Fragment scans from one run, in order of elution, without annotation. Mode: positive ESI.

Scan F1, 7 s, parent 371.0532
59.0627 <68> | 59.0826 <9> | 116.9682 <16> | 116.9791 <9> | 129.0534 <10> | 195.0377 <73> | 220.9507 <5> | 231.0632 <8> | 232.9825 <12> | 250.9877 <7> | 268.2600 <42> | 268.8964 <7> | 268.9510 <7> | 274.8677 <16> | 293.0020 <8> | 293.0310 <26> | 310.8911 <12> | 311.0007 <6> | 354.2105 <12> | 355.0715 <8> | 355.2064 <8> | 371.0540 <100>

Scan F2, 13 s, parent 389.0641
116.9621 <30> | 134.9718 <5> | 195.0263 <100> | 371.0357 <18>

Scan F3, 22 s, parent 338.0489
71.0392 <15> | 88.0636 <17> | 177.0442 <100> | 179.0418 <96> | 194.0742 <5> | 232.0468 <7> | 285.0465 <19>

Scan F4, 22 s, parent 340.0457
71.0389 <15> | 73.0352 <7> | 88.0635 <11> | 90.0599 <5> | 177.0427 <36> | 179.0402 <100> | 181.0381 <35> | 232.0421 <6> | 285.0459 <6> | 287.0488 <11> | 323.1997 <5>

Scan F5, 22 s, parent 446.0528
105.0919 <7> | 165.0244 <11> | 177.0435 <41> | 179.0407 <100> | 179.0639 <8> | 181.0374 <28> | 194.0687 <8> | 196.0666 <5> | 232.0418 <18> | 234.0343 <5> | 283.0445 <8> | 285.0466 <72> | 287.0458 <40> | 336.0712 <6> | 338.0519 <39> | 338.0780 <4> | 340.0494 <49> | 393.0615 <7>

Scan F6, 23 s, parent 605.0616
112.8960 <100> | 136.9400 <33> | 212.8691 <20> | 218.9448 <32> | 234.9167 <17> | 268.8324 <75> | 276.9013 <63> | 284.8096 <18> | 284.9686 <30> | 292.8757 <100> | 294.8753 <23> | 300.9496 <29> | 308.8513 <23> | 310.8429 <58> | 332.8940 <20> | 408.8333 <16> | 424.7644 <36> | 440.9059 <37> | 448.8102 <33> | 506.7752 <87> | 522.7450 <39> | 522.9075 <25>

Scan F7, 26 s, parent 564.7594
112.8958 <33> | 114.8932 <31> | 136.9418 <32> | 172.9045 <13> | 176.8740 <11> | 210.8701 <13> | 234.9192 <14> | 268.8232 <21> | 270.8270 <34> | 286.7996 <21> | 292.8757 <60> | 294.8768 <53> | 302.9453 <11> | 308.8526 <15> | 310.8470 <30> | 316.9163 <11> | 368.8042 <24> | 368.9195 <12> | 392.9056 <12> | 466.7834 <100> | 466.9013 <11> | 564.7599 <80>

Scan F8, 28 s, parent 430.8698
136.9402 <91> | 234.9170 <100> | 332.8938 <71> | 430.8732 <8>

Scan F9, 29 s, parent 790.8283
136.9402 <27> | 176.8831 <8> | 218.9445 <17> | 234.9177 <31> | 234.9343 <12> | 300.9426 <10> | 316.9183 <71> | 332.8954 <48> | 398.9162 <11> | 414.8948 <38> | 496.8945 <28> | 496.9145 <9> | 512.8765 <58> | 588.7513 <9> | 594.8743 <100> | 605.5512 <80> | 610.8540 <19> | 610.8778 <11> | 692.7350 <10> | 692.8374 <22> | 692.8651 <22> | 730.7621 <8>

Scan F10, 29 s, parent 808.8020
176.8799 <25> | 234.9130 <48> | 236.9141 <21> | 318.9264 <16> | 332.8913 <77> | 416.8687 <15> | 432.8469 <17> | 454.8323 <26> | 514.8713 <35> | 528.8411 <30> | 530.8385 <30> | 610.8474 <28> | 612.7499 <16> | 612.8452 <83> | 628.8214 <28> | 633.5873 <18> | 650.7927 <25> | 688.7513 <32> | 748.6915 <13> | 748.7224 <29> | 748.7602 <100> | 808.7968 <87>

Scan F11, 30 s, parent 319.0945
94.9305 <13> | 122.9251 <3> | 136.9406 <37> | 138.9383 <56> | 160.9003 <3> | 176.9324 <3> | 218.9421 <11> | 220.9009 <4> | 220.9410 <27> | 234.9195 <6> | 236.9155 <16> | 274.9090 <10> | 319.0965 <100>

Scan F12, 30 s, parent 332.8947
136.9405 <100> | 234.9172 <79> | 272.9481 <5> | 332.8947 <18>

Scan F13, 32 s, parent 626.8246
136.9398 <19> | 176.8746 <39> | 178.8727 <19> | 234.9129 <66> | 272.8589 <13> | 332.8916 <100> | 334.8689 <19> | 370.7793 <15> | 370.8603 <20> | 425.1301 <8> | 430.8776 <53> | 432.8383 <8> | 468.8206 <17> | 522.8766 <9> | 528.8225 <24> | 528.8422 <9> | 528.8566 <40> | 528.9022 <14> | 528.9354 <19> | 566.8102 <10> | 583.0311 <15> | 626.8179 <28>

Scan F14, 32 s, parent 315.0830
59.0634 <12> | 86.0947 <4> | 194.9616 <4> | 212.2020 <5> | 216.9362 <5> | 232.9939 <48> | 233.0146 <3> | 254.9741 <61> | 315.0838 <100>

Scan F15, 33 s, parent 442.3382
59.0524 <14> | 117.0897 <10> | 175.1319 <18> | 233.1735 <16> | 291.2161 <4> | 425.3101 <100> | 442.3358 <60>

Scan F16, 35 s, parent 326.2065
88.0781 <6> | 173.9582 <4> | 181.0124 <1> | 291.2729 <2> | 309.1525 <8> | 309.2208 <2> | 326.2104 <100>

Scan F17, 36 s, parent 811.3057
397.0996 <24> | 425.1375 <100> | 425.1661 <5> | 453.1754 <17>

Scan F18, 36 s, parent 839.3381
425.1345 <29> | 453.1673 <100> | 839.3400 <11>

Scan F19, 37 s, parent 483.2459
69.0467 <34> | 119.0854 <14> | 133.0854 <5> | 195.0383 <1> | 281.1412 <3> | 415.2110 <26> | 415.2362 <6> | 423.2573 <6> | 483.2523 <100>

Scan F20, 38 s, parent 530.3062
89.0614 <1> | 115.0922 <1> | 116.1082 <22> | 119.0887 <1> | 281.1376 <2> | 454.1627 <11> | 470.1438 <7> | 530.3060 <100>

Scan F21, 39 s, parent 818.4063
119.0858 <10> | 387.1812 <19> | 404.2061 <11> | 415.2103 <100> | 432.2377 <41> | 818.4138 <18>

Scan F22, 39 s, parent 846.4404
119.0860 <12> | 281.1390 <8> | 415.2109 <100> | 432.2376 <43> | 846.4420 <16>

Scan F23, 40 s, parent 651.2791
195.0356 <33> | 237.0820 <100> | 337.1021 <40> | 437.1920 <5> | 453.1678 <6> | 651.2786 <10>

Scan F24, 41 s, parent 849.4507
119.0848 <18> | 120.0887 <8> | 135.0812 <4> | 281.1380 <5> | 282.1400 <6> | 415.2113 <49> | 416.2140 <100> | 417.2173 <92> | 418.2195 <44> | 432.2365 <24> | 433.2397 <48> | 434.2421 <48> | 435.2450 <22> | 453.1681 <6> | 849.4473 <59>

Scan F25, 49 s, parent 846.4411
119.0862 <10> | 281.1380 <6> | 415.2119 <100> | 432.2383 <27> | 846.4415 <10>

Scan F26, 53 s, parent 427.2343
59.0633 <43> | 133.0897 <2> | 232.9967 <3> | 284.1794 <3> | 307.1850 <2> | 410.3174 <9> | 427.2331 <100>

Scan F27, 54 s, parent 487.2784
59.0635 <18> | 73.0774 <1> | 88.0794 <2> | 100.1102 <1> | 339.0556 <1> | 427.0053 <4> | 487.2782 <100>

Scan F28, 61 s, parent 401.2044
59.0624 <77> | 88.0771 <4> | 296.9580 <5> | 401.2013 <100>

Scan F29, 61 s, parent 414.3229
119.0861 <17> | 135.0807 <5> | 263.1281 <100> | 397.2016 <68> | 414.3221 <9>

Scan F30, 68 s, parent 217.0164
54.9865 <2> | 59.0650 <2> | 98.9743 <15> | 98.9891 <6> | 139.0339 <1> | 155.0780 <1> | 157.0212 <4> | 158.0085 <8> | 158.0159 <6> | 175.9790 <4> | 200.0928 <3> | 200.1398 <4> | 217.0181 <100>

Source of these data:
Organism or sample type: Mus musculus
This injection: time: 36 weeks of age; treatment: high-fat diet (54% kcal lard); strain: BTBR; genotype: ob/+ heterozygote; method: QTOF positive mode; material: sciatic nerve
Project: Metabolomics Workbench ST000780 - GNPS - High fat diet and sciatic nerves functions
